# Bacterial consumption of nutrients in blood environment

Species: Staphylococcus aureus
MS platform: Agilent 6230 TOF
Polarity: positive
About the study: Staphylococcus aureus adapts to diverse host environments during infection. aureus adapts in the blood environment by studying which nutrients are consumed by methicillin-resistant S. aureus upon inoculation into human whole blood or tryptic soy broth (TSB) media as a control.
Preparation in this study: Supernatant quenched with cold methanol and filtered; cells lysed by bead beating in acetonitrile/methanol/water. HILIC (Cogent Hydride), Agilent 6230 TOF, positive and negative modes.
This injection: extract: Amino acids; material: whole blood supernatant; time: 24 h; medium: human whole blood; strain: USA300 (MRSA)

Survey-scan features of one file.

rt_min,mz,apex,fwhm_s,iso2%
1.38,151.123,1.7e4,19,-
1.38,267.258,1.7e4,8,-
1.38,326.258,1.6e4,7,-
1.38,319.167,1.5e4,6,-
1.38,402.352,1.3e4,5,-
1.38,142.118,1.1e4,4,-
1.38,672.202,1.1e4,4,-
1.38,81.988,9.6e3,4,-
1.38,351.349,9.4e3,4,-
1.39,879.642,3.6e4,5,-
1.39,193.148,2.9e4,8,-
1.39,384.343,2.7e4,7,-
1.39,144.115,2.5e4,10,-
1.39,239.227,2.0e4,8,-
1.39,328.189,1.6e4,5,-
1.39,513.500,1.5e4,13,-
1.41,165.147,2.8e4,35,-
1.41,226.176,1.2e4,15,-
1.41,140.074,9.9e3,7,-
1.41,616.488,9.1e3,4,-
1.43,115.113,2.8e4,11,-
1.43,314.175,1.7e4,7,-
1.43,536.311,1.3e4,5,-
1.43,284.307,1.1e4,6,-
1.43,342.337,9.4e3,12,-
1.43,244.189,8.8e3,5,-
1.43,540.434,8.2e3,7,-
1.43,487.115,6.9e3,7,-
1.44,344.262,2.8e4,5,-
1.44,77.074,2.8e4,37,-
1.44,317.143,1.9e4,9,-
1.44,515.423,1.5e4,4,-
1.44,571.484,1.3e4,7,-
1.44,270.318,1.3e4,10,-
1.44,336.324,1.1e4,32,-
1.44,585.503,1.0e4,6,-
1.44,385.351,1.0e4,19,-
1.44,395.360,7.2e3,6,-
1.46,269.104,3.7e4,28,-
1.46,245.081,3.1e4,8,-
1.46,183.085,2.1e4,20,-
1.46,283.284,1.8e4,33,-
1.46,694.720,1.4e4,8,-
1.46,598.275,1.2e4,20,-
1.46,259.188,1.1e4,9,-
1.48,531.391,2.0e4,17,-
1.48,216.197,2.0e4,28,-
1.48,596.275,1.8e4,22,-
1.48,86.061,1.2e4,24,-
1.48,270.113,1.0e4,13,-
1.48,159.153,1.0e4,17,-
1.49,134.082,3.6e4,8,-
1.49,487.362,2.3e4,21,-
1.49,479.312,1.8e4,10,-
1.49,575.414,1.8e4,15,-
1.49,565.572,1.6e4,13,-
1.49,570.458,1.4e4,8,-
1.49,444.333,1.2e4,6,-
1.49,584.269,1.2e4,6,-
1.49,385.297,1.2e4,15,-
1.49,501.377,1.0e4,24,-
1.49,590.444,1.0e4,8,-
1.49,561.401,9.8e3,13,-
1.49,469.116,8.0e3,10,-
1.51,823.220,3.5e4,22,90
1.51,767.157,3.3e4,21,-
1.51,176.092,3.2e4,12,-
1.51,387.156,2.8e4,6,-
1.51,486.115,1.8e4,12,-
1.51,328.109,1.8e4,9,-
1.51,506.475,1.7e4,22,-
1.51,457.256,1.7e4,4,-
1.51,53.003,1.6e4,32,-
1.51,483.353,1.6e4,4,-
1.51,879.282,1.4e4,25,-
1.51,339.210,1.4e4,20,-
1.51,500.374,1.4e4,8,-
1.51,296.289,1.4e4,5,-
1.51,619.437,1.4e4,13,-
1.51,881.278,1.3e4,21,-
1.51,713.092,1.2e4,20,-
1.51,496.416,1.1e4,8,-
1.51,771.151,9.4e3,19,-
1.51,586.277,9.1e3,23,-
1.51,439.260,9.0e3,6,-
1.51,397.227,9.0e3,20,-
1.51,388.261,8.6e3,4,-
1.51,416.284,7.4e3,5,-
1.53,496.306,3.8e4,36,-
1.53,429.374,3.2e4,7,-
1.53,113.035,3.0e4,6,-
1.53,450.357,3.0e4,4,-
1.53,490.320,3.0e4,18,-
1.53,412.047,2.5e4,50,-
1.53,176.040,2.3e4,7,-
1.53,215.171,2.0e4,4,-
1.53,452.378,1.7e4,6,-
1.53,413.050,1.7e4,7,-
1.53,651.148,1.6e4,4,-
1.53,430.386,1.6e4,7,-
1.53,298.349,1.5e4,5,-
1.53,481.138,1.5e4,9,-
1.53,369.427,1.5e4,7,-
1.53,304.302,1.3e4,11,-
1.53,207.170,1.0e4,9,-
1.53,202.116,9.5e3,8,-
1.53,426.094,9.3e3,4,-
1.53,475.161,9.0e3,10,-
1.53,141.137,9.0e3,14,-
1.53,154.071,8.2e3,5,-
1.53,514.305,8.1e3,8,-
1.54,108.083,2.2e4,29,-
1.54,182.191,2.1e4,29,-
1.54,274.169,2.1e4,9,-
1.54,493.020,1.9e4,28,-
1.54,714.152,1.9e4,4,-
1.54,314.307,1.9e4,19,-
1.54,230.250,1.7e4,8,-
1.54,204.096,1.5e4,11,-
1.54,312.365,1.5e4,7,-
1.54,288.290,1.4e4,21,-
1.54,200.238,1.2e4,14,-
1.54,430.050,1.0e4,7,-
1.54,248.238,9.8e3,10,-
1.54,472.269,8.4e3,6,-
1.54,319.238,8.2e3,12,-
1.56,286.277,3.7e4,11,-
1.56,644.565,3.4e4,37,-
1.56,214.255,3.4e4,14,-
1.56,187.043,3.1e4,8,-
1.56,256.089,2.8e4,20,-
1.56,158.095,2.7e4,11,-
1.56,150.127,2.5e4,34,-
1.56,128.108,2.4e4,34,-
1.56,242.287,2.2e4,8,-
1.56,267.016,2.1e4,20,-
1.56,280.146,1.9e4,13,-
1.56,284.322,1.6e4,4,-
1.56,114.056,1.5e4,13,-
1.56,475.104,1.5e4,16,-
1.56,144.173,1.4e4,23,-
1.56,164.137,1.3e4,10,-
1.56,310.981,1.1e4,7,-
1.56,192.174,1.1e4,17,-
1.56,263.237,9.9e3,10,-
1.56,235.142,8.9e3,16,-
1.56,206.189,8.6e3,10,-
1.56,235.205,8.3e3,19,-
1.56,220.202,7.8e3,6,-
1.56,100.988,7.3e3,6,-
1.58,354.987,3.4e4,11,-
1.58,472.112,3.3e4,16,-
1.58,175.074,3.0e4,9,-
1.58,80.973,2.9e4,11,-
1.58,190.056,2.6e4,13,-
1.58,136.114,2.6e4,33,-
1.58,133.960,2.3e4,7,-
1.58,186.010,1.9e4,8,-
1.58,240.095,1.9e4,12,-
1.58,419.041,1.7e4,15,-
1.58,199.061,1.4e4,8,-
1.58,308.133,1.3e4,9,-
1.58,263.115,1.2e4,6,-
1.58,142.113,1.1e4,10,-
1.58,458.072,1.0e4,11,-
1.58,385.152,8.6e3,7,-
1.58,328.197,8.1e3,4,-
1.58,58.007,7.4e3,8,-
1.58,249.224,7.3e3,8,-
1.58,521.442,6.9e3,10,-
1.59,512.138,9.1e3,10,-
1.59,570.070,7.8e3,4,-
1.59,572.068,7.7e3,5,-
1.59,514.008,6.8e3,4,-
1.59,514.134,6.6e3,5,-
1.61,285.091,2.3e4,8,-
1.61,330.173,1.2e4,13,-
1.61,166.103,9.8e3,8,-
1.61,270.110,9.8e3,10,-
1.61,392.282,8.4e3,4,-
1.61,186.143,7.6e3,4,-
1.63,255.173,3.7e4,7,-
1.63,174.149,3.5e4,10,-
1.63,238.158,2.8e4,7,-
1.63,198.131,2.5e4,4,-
1.63,151.128,1.5e4,6,-
1.63,462.219,1.5e4,28,-
1.63,92.071,1.4e4,17,-
1.63,205.092,1.3e4,6,-
1.63,206.135,9.9e3,26,-
1.63,536.311,9.1e3,6,-
1.63,488.354,7.7e3,9,-
1.63,539.338,7.2e3,12,-
1.63,413.326,6.6e3,7,-
1.64,511.306,2.1e4,6,-
1.64,297.062,1.7e4,14,-
1.64,513.320,1.5e4,6,-
1.64,305.162,1.3e4,15,-
1.64,493.296,1.1e4,6,-
1.64,343.058,1.0e4,10,-
